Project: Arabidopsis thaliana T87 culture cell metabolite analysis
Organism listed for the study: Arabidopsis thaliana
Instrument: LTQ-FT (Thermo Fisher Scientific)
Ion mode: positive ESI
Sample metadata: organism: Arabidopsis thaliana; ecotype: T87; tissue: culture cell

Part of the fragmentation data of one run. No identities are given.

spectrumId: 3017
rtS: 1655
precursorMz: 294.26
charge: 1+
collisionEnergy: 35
moz: [249.02,250.12,173.13]
rel_int: [100,9,2]

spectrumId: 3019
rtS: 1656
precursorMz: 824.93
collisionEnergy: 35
moz: [783.39,753.10,761.99,781.18,804.22,794.98,755.74,805.62,809.82,742.46]
rel_int: [100,93,80,71,65,57,57,55,53,52]

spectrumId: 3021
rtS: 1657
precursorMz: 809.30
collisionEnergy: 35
moz: [762.05,793.69,739.17,742.22,775.81,696.95,688.08,754.03,736.90,778.68]
rel_int: [100,82,73,53,46,45,43,40,39,38]

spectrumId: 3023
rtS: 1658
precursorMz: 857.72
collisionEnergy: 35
moz: [783.71,819.79,794.86,805.13,796.35,803.37,808.07,829.88,840.69,817.21]
rel_int: [100,75,70,70,64,56,55,55,54,48]

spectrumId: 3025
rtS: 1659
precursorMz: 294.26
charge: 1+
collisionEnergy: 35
moz: [249.04,249.97,173.03]
rel_int: [100,13,2]

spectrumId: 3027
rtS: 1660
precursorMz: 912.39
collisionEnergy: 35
moz: [893.50,859.28,881.51,871.60,865.97,854.52,884.71,885.59,895.58,862.20]
rel_int: [100,89,73,69,62,59,58,56,48,47]

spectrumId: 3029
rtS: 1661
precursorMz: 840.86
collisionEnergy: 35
moz: [783.49,798.75,795.07,762.31,780.75,742.16,769.19,805.45,825.30,803.31]
rel_int: [100,95,79,76,69,66,49,44,44,37]

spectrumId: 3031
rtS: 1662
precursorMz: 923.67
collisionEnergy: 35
moz: [871.00,897.56,816.79,904.49,906.81,827.53,886.22,823.99,893.97,873.91]
rel_int: [100,72,60,53,50,42,39,36,36,34]

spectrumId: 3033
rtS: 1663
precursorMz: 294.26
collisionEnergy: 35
moz: [249.08,250.13,173.00]
rel_int: [100,11,3]

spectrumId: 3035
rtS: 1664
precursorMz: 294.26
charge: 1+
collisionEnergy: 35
moz: [249.07,250.05,173.01]
rel_int: [100,9,2]

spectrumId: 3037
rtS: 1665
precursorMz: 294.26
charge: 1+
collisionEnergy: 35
moz: [249.05,250.13,173.03]
rel_int: [100,10,2]

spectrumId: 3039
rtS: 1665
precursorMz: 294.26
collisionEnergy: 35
moz: [249.07,250.18,172.95]
rel_int: [100,8,2]

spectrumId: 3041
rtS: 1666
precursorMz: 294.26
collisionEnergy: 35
moz: [249.04,250.13,173.08]
rel_int: [100,12,3]

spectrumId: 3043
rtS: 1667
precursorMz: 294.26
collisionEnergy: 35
moz: [249.00,250.09,173.09]
rel_int: [100,10,2]

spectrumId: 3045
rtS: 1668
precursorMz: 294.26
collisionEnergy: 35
moz: [249.07,250.16,173.00]
rel_int: [100,9,2]

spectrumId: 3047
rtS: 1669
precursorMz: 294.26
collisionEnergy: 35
moz: [249.05,250.00,173.05]
rel_int: [100,9,2]

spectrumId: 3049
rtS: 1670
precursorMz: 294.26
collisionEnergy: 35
moz: [249.03,250.11,172.98]
rel_int: [100,12,2]

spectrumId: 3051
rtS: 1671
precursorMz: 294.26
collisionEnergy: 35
moz: [249.05,250.13,172.95]
rel_int: [100,9,2]

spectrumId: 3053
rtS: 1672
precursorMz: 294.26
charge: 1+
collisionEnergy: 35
moz: [249.01,250.07,172.97]
rel_int: [100,10,2]

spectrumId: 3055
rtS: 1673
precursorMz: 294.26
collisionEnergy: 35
moz: [248.98,250.11,173.08]
rel_int: [100,11,3]

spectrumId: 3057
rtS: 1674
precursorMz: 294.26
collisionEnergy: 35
moz: [249.05,250.02,173.14]
rel_int: [100,8,2]

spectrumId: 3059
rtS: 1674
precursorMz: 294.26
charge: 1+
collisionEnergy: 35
moz: [249.03,250.05,173.03]
rel_int: [100,9,2]

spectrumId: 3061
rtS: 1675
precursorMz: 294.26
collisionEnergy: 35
moz: [249.04,250.15,173.01]
rel_int: [100,10,2]

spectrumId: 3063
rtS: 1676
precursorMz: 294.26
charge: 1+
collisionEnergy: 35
moz: [249.07,250.13,173.05]
rel_int: [100,10,2]

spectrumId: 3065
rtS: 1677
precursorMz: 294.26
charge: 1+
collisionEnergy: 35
moz: [249.06,250.19,173.06]
rel_int: [100,9,2]

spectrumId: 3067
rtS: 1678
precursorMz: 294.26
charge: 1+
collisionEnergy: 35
moz: [249.02,249.98,173.00]
rel_int: [100,10,2]

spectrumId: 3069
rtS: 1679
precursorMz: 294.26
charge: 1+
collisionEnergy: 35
moz: [249.06,250.17,173.10]
rel_int: [100,10,3]

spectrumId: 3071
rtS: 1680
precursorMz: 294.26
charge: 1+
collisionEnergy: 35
moz: [249.04,250.18,173.09]
rel_int: [100,9,3]

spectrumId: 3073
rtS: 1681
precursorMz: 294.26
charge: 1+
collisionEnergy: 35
moz: [249.01,250.07,173.16]
rel_int: [100,11,2]

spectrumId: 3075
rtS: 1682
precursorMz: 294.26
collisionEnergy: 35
moz: [249.03,250.13,173.07]
rel_int: [100,9,2]

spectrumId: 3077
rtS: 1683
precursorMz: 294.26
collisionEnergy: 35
moz: [249.06,250.09,173.17]
rel_int: [100,9,2]

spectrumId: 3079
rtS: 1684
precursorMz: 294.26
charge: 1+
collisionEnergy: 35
moz: [249.01,250.06,173.09]
rel_int: [100,12,2]

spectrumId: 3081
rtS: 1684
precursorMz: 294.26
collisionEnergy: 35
moz: [249.07,250.06,173.05]
rel_int: [100,10,2]

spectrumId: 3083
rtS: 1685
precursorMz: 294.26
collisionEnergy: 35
moz: [249.09,250.12,173.13]
rel_int: [100,10,3]

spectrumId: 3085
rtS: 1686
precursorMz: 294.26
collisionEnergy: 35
moz: [249.07,250.06,173.01]
rel_int: [100,10,2]

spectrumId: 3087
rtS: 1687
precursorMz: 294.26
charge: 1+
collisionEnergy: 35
moz: [249.08,250.13,173.01]
rel_int: [100,9,2]

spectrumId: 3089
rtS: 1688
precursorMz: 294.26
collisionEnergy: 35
moz: [249.05,250.09,173.02]
rel_int: [100,9,2]

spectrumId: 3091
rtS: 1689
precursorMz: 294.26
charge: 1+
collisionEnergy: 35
moz: [249.02,250.04,173.01]
rel_int: [100,11,2]

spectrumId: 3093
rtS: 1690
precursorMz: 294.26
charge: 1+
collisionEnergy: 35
moz: [249.06,250.03,173.14]
rel_int: [100,10,2]

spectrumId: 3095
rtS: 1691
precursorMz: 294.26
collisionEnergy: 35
moz: [249.00,249.96,173.12]
rel_int: [100,10,2]

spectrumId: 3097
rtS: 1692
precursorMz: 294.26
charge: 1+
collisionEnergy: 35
moz: [249.07,250.14,173.04]
rel_int: [100,10,2]

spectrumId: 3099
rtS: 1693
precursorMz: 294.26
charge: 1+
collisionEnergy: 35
moz: [249.01,250.10,173.05]
rel_int: [100,11,3]

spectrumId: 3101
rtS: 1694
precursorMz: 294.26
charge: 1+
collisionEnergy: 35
moz: [249.02,250.13,173.08]
rel_int: [100,7,3]

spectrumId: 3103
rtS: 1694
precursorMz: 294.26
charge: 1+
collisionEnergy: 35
moz: [249.07,250.08,173.08]
rel_int: [100,13,3]

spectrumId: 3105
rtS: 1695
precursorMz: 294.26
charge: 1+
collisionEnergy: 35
moz: [249.05,250.09,172.93]
rel_int: [100,11,3]

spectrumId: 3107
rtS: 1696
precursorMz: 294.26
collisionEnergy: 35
moz: [249.04,250.01,173.14]
rel_int: [100,10,2]

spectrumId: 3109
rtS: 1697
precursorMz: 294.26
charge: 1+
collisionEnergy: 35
moz: [249.03,250.10,173.03]
rel_int: [100,9,2]

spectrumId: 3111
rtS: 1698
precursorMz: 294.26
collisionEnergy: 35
moz: [249.07,250.11,173.06]
rel_int: [100,11,3]

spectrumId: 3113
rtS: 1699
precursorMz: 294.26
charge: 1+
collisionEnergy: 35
moz: [249.04,250.10,173.10]
rel_int: [100,11,2]

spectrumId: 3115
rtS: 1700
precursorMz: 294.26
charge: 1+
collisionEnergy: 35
moz: [249.08,250.08,173.06]
rel_int: [100,9,2]

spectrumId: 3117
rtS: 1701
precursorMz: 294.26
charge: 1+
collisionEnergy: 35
moz: [248.99,250.01,173.01]
rel_int: [100,9,2]

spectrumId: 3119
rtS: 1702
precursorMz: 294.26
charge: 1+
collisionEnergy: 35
moz: [249.06,250.15,173.04]
rel_int: [100,10,2]

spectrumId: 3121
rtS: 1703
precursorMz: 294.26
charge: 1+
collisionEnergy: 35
moz: [249.05,250.04,172.97]
rel_int: [100,9,2]

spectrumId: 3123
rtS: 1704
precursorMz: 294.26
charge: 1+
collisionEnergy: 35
moz: [249.07,250.05,173.07]
rel_int: [100,11,2]

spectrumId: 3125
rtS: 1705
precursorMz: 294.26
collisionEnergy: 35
moz: [249.02,250.09,173.16]
rel_int: [100,10,3]

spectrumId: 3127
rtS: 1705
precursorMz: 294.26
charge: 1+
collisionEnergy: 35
moz: [249.04,250.14,173.18]
rel_int: [100,9,3]

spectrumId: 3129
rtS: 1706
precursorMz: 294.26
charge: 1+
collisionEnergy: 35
moz: [249.10,250.12,173.01]
rel_int: [100,9,2]

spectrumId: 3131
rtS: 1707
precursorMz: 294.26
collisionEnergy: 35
moz: [249.07,250.05,173.10]
rel_int: [100,10,2]

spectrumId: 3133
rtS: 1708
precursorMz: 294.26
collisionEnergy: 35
moz: [249.06,250.06,173.01]
rel_int: [100,9,2]

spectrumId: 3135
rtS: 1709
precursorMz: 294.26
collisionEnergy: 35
moz: [249.01,250.16,173.06]
rel_int: [100,10,3]

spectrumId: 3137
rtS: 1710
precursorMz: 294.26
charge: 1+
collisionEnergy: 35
moz: [249.04,250.20,173.09]
rel_int: [100,10,2]

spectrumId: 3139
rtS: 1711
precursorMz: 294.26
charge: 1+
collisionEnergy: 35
moz: [249.03,250.03,173.11]
rel_int: [100,11,3]

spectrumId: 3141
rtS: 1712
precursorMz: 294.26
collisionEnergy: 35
moz: [249.08,250.15,173.06]
rel_int: [100,8,2]

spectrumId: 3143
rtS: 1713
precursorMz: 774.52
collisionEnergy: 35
moz: [725.89,680.79,748.09,752.10,759.30,700.56,716.83,691.40,740.34,713.13]
rel_int: [100,75,70,68,66,62,60,59,58,50]

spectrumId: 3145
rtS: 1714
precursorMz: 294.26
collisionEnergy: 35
moz: [249.04,250.09,172.99]
rel_int: [100,10,3]

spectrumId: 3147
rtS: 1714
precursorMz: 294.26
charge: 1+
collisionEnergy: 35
moz: [249.06,250.08,173.15]
rel_int: [100,10,2]

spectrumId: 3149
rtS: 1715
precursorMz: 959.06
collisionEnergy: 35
moz: [941.27,926.23,943.26,890.82,802.54,889.10,932.08,929.10,840.31,936.97]
rel_int: [100,86,58,48,39,36,34,33,32,30]

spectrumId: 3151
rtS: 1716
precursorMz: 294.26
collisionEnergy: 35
moz: [249.07,250.08,172.93]
rel_int: [100,12,3]

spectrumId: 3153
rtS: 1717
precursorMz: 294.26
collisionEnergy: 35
moz: [249.01,250.09,173.10]
rel_int: [100,10,3]

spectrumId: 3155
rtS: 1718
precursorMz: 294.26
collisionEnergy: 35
moz: [249.06,250.17,172.99]
rel_int: [100,10,3]

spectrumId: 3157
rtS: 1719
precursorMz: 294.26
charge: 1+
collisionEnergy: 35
moz: [249.04,250.07,173.17]
rel_int: [100,8,3]

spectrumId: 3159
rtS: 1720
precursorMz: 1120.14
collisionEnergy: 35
moz: [1101.91,1076.09,1100.63,1077.33,1090.97,1103.18,1090.04,1099.91,1087.15,1065.91]
rel_int: [100,55,45,39,38,36,35,30,24,23]

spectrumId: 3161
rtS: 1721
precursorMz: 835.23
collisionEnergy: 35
moz: [752.41,770.74,798.62,807.19,777.81,771.87,788.59,816.60,783.33,736.33]
rel_int: [100,81,76,75,67,64,64,58,55,53]

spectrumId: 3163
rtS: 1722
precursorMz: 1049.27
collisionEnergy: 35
moz: [1000.92,1001.71,998.76,1032.65,988.11,1003.88,970.73,1010.26,978.23,972.13]
rel_int: [100,66,64,55,54,40,40,37,35,32]

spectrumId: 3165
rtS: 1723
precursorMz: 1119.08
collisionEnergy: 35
moz: [1100.54,1075.98,1066.04,1098.77,1095.45,1062.57,1096.93,1088.90,1088.03,1054.57]
rel_int: [100,64,39,31,22,22,22,21,21,21]

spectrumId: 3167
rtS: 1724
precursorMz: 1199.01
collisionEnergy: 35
moz: [1171.61,1163.98,1182.61,1180.54,1156.17,1154.41,1133.94,1184.34,1163.08,1147.53]
rel_int: [100,68,66,64,47,45,44,43,43,40]

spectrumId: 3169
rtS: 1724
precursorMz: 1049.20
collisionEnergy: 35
moz: [1032.49,1018.05,1000.57,1001.39,744.98,1010.20,961.72,801.52,1010.94,1022.70]
rel_int: [100,98,94,84,65,62,53,47,47,45]

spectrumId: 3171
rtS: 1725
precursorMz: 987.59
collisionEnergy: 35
moz: [969.35,967.48,745.01,970.33,964.73,966.13,894.02,801.49,968.35,960.70]
rel_int: [100,64,54,46,35,34,29,28,24,23]

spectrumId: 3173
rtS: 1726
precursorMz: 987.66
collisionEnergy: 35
moz: [969.33,801.69,967.44,745.08,920.29,960.94,957.13,970.68,963.10,944.00]
rel_int: [100,79,52,49,47,41,41,40,39,36]

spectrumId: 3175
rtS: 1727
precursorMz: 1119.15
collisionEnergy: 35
moz: [1100.51,1076.22,1098.67,1066.37,1101.64,1088.40,1054.53,1099.44,1001.55,1064.78]
rel_int: [100,92,52,40,37,36,36,35,29,23]

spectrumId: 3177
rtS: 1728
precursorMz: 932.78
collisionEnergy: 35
moz: [745.72,801.59,744.84,914.20,915.44,899.07,802.76,917.23,903.94,916.49]
rel_int: [100,100,98,83,78,75,64,59,58,56]

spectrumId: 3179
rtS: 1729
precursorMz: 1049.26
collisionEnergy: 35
moz: [1000.63,1001.57,1010.24,970.17,1004.41,999.03,1033.30,1032.45,1003.31,1016.81]
rel_int: [100,80,49,49,33,30,29,25,25,24]

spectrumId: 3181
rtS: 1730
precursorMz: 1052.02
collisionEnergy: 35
moz: [1034.85,991.87,1001.25,981.30,1035.84,1002.05,1033.15,1000.48,952.72,1021.47]
rel_int: [100,100,99,96,81,70,68,66,65,63]

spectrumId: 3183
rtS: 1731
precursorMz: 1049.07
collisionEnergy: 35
moz: [1001.50,745.16,998.87,1032.57,961.24,1020.53,1000.61,1009.48,1021.50,1007.34]
rel_int: [100,53,52,41,35,33,33,30,30,29]

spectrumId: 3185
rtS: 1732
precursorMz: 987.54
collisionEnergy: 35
moz: [969.28,967.44,744.99,966.48,958.51,963.68,973.54,801.36,802.93,802.14]
rel_int: [100,64,62,37,35,35,32,27,25,25]

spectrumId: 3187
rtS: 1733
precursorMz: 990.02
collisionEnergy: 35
moz: [971.63,963.68,968.51,745.10,970.40,915.85,969.41,972.31,808.65,801.62]
rel_int: [100,96,69,68,65,64,52,51,50,48]

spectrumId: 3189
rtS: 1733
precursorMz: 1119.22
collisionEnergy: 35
moz: [1100.47,1076.20,1074.36,1065.80,1098.92,1076.90,1095.46,1000.67,1066.63,1089.17]
rel_int: [100,86,50,49,45,35,35,34,29,29]

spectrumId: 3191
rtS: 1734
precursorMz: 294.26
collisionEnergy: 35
moz: [249.05,250.04,173.09]
rel_int: [100,9,2]

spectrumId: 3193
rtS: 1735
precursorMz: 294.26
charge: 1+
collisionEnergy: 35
moz: [249.06,250.08,173.14]
rel_int: [100,10,2]

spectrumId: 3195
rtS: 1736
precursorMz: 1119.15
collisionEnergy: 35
moz: [1076.40,1075.65,1098.97,1066.33,1100.21,1088.99,1100.86,1087.82,1103.36,1074.43]
rel_int: [100,88,87,87,83,82,70,68,60,59]

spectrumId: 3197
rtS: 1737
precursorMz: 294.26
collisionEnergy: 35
moz: [249.05,250.11,173.00]
rel_int: [100,10,2]

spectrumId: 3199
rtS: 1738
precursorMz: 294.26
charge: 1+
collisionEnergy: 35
moz: [249.00,250.14,173.07]
rel_int: [100,8,2]

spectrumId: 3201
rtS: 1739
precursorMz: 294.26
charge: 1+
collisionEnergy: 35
moz: [249.05,250.17,173.12]
rel_int: [100,11,3]

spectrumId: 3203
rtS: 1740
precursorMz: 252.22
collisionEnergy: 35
moz: [207.08,208.08]
rel_int: [100,9]

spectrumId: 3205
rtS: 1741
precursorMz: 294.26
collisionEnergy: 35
moz: [249.01,250.02,173.07]
rel_int: [100,10,2]

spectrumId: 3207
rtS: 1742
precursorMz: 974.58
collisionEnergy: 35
moz: [955.67,941.45,877.28,952.94,948.17,898.91,909.80,843.88,936.49,901.30]
rel_int: [100,73,54,52,52,48,45,44,41,40]

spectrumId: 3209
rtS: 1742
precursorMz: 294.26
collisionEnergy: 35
moz: [249.04,250.14,173.05]
rel_int: [100,10,3]

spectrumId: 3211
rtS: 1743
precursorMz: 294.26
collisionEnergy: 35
moz: [249.01,250.02,172.95]
rel_int: [100,9,3]

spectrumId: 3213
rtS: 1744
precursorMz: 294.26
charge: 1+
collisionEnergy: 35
moz: [249.06,250.14,173.12]
rel_int: [100,9,3]

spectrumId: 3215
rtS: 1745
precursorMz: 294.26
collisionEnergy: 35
moz: [249.01,250.12,172.99]
rel_int: [100,10,2]

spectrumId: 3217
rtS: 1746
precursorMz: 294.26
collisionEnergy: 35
moz: [249.05,250.14,173.00]
rel_int: [100,11,2]

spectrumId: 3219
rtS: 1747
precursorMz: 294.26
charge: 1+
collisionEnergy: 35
moz: [249.05,250.06,173.09]
rel_int: [100,9,2]

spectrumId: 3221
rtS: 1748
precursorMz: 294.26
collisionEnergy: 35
moz: [249.06,250.07,173.13]
rel_int: [100,8,2]

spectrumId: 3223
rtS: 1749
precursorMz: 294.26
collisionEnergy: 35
moz: [249.05,250.12,173.02]
rel_int: [100,9,2]

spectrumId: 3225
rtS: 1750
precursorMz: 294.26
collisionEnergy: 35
moz: [249.09,250.17,173.01]
rel_int: [100,9,2]

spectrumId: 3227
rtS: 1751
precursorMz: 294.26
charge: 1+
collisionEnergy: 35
moz: [249.10,250.17,173.04]
rel_int: [100,11,3]

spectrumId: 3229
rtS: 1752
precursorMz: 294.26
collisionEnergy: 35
moz: [249.03,250.16,173.10]
rel_int: [100,10,2]

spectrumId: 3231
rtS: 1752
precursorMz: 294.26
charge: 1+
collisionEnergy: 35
moz: [249.00,250.12,173.08]
rel_int: [100,10,3]

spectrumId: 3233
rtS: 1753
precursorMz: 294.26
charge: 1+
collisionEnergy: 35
moz: [249.02,250.01,173.00]
rel_int: [100,11,2]

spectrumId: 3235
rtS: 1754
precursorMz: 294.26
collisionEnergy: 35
moz: [249.01,250.10,173.07]
rel_int: [100,10,2]

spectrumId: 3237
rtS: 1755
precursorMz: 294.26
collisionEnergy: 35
moz: [249.03,250.03,172.99]
rel_int: [100,9,3]

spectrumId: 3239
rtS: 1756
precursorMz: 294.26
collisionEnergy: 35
moz: [249.05,250.02,173.16]
rel_int: [100,9,2]

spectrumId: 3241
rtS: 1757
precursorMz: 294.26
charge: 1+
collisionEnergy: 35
moz: [249.05,250.11,173.03]
rel_int: [100,11,2]

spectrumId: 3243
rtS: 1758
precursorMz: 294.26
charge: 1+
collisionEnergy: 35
moz: [249.04,250.11,172.97]
rel_int: [100,10,2]

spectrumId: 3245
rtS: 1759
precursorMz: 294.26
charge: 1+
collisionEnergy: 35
moz: [248.99,250.01,173.04]
rel_int: [100,10,2]

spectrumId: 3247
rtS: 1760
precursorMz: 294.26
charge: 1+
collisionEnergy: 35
moz: [248.99,249.99,173.00]
rel_int: [100,10,2]

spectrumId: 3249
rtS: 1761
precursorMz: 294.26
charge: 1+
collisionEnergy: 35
moz: [249.06,250.16,173.02]
rel_int: [100,9,3]

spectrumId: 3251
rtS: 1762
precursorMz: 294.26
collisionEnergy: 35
moz: [249.02,250.03,173.17]
rel_int: [100,10,2]
